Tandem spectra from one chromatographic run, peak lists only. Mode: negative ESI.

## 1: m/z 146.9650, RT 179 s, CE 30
61.987, 100

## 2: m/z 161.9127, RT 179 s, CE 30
61.987, 7; 115.920, 100; 161.913, 29

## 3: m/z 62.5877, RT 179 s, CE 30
61.987, 100; 62.984, 3; 62.991, 1

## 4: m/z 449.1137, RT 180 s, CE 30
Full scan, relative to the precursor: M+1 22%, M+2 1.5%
61.987, 100

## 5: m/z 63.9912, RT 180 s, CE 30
63.991, 100

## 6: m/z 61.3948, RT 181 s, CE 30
61.393, 100; 61.397, 59; 61.853, 48

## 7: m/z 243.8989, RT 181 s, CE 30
61.987, 100; 103.919, 4; 151.915, 4; 197.906, 47; 215.920, 4; 243.899, 42

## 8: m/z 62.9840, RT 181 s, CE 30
62.984, 100; 62.991, 31

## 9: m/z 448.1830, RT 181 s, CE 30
61.987, 100

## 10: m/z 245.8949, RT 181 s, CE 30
61.987, 100; 199.901, 39; 245.895, 35

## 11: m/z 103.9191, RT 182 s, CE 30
103.919, 100

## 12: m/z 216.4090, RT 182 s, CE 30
61.987, 12; 74.986, 8; 88.886, 7; 95.081, 8; 124.890, 52; 170.884, 12; 188.894, 100

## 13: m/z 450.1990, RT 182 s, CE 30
61.987, 100; 63.991, 11

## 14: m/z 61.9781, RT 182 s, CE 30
61.987, 100

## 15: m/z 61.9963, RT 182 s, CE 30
61.987, 100

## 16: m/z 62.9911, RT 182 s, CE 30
62.984, 100; 62.991, 31

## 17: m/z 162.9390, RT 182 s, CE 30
61.987, 100; 116.920, 16

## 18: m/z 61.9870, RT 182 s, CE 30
61.987, 100

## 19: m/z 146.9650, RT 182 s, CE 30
61.987, 100

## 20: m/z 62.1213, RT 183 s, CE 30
61.987, 100

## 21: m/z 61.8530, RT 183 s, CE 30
61.987, 100

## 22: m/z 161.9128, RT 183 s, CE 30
61.987, 5; 115.920, 100; 161.913, 25

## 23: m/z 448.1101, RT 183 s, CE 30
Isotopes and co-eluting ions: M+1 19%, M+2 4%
61.987, 100

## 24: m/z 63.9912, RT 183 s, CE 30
63.991, 100

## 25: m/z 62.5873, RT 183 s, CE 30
61.987, 100; 62.984, 3; 62.991, 1

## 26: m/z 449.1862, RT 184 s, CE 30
61.987, 100

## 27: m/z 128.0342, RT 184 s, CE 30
58.120, 1; 59.466, 2; 82.029, 1; 91.021, 1; 128.034, 100

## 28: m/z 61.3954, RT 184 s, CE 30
61.393, 38; 61.397, 80; 61.578, 32; 61.590, 14; 61.724, 14; 61.851, 100; 61.855, 48

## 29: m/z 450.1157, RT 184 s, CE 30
61.987, 100; 63.991, 13

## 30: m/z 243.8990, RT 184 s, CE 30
61.987, 100; 103.919, 5; 151.914, 4; 197.906, 43; 215.920, 4; 243.899, 38

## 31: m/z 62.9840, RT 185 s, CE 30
62.984, 100; 62.991, 30

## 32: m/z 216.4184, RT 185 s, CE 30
61.987, 18; 64.963, 10; 113.001, 12; 124.890, 100; 129.120, 12; 170.884, 20; 188.894, 100

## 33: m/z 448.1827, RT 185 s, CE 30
61.987, 100

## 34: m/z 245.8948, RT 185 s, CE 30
61.987, 100; 199.901, 41; 245.895, 41

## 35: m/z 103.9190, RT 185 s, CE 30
103.898, 1; 103.919, 100

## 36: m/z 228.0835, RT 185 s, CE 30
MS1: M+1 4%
61.987, 100

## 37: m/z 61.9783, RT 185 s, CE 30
61.987, 100

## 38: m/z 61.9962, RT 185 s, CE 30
61.987, 100

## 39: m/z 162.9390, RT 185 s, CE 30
61.987, 100; 116.920, 30

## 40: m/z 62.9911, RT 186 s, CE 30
62.984, 100; 62.991, 29

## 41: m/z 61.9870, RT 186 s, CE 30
61.987, 100

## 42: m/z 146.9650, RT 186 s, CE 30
61.987, 100

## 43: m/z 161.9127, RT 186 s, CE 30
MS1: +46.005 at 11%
61.987, 5; 115.920, 100; 161.913, 30

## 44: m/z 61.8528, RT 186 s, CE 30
61.987, 100

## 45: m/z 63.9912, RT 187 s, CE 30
63.991, 100

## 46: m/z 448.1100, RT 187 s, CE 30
61.987, 100

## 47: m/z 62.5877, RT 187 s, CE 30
61.987, 100; 62.984, 3; 62.991, 1

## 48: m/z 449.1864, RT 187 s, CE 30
61.987, 100

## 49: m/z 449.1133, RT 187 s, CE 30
61.987, 100

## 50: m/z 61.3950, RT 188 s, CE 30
61.395, 100; 61.580, 24

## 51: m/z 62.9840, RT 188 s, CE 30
62.984, 100; 62.991, 30

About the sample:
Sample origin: Arabidopsis thaliana
Instrument: Thermo Q Exactive HF hybrid Orbitrap
This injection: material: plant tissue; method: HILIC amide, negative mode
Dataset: Arabidopsis Nit1 knockout metabolomics
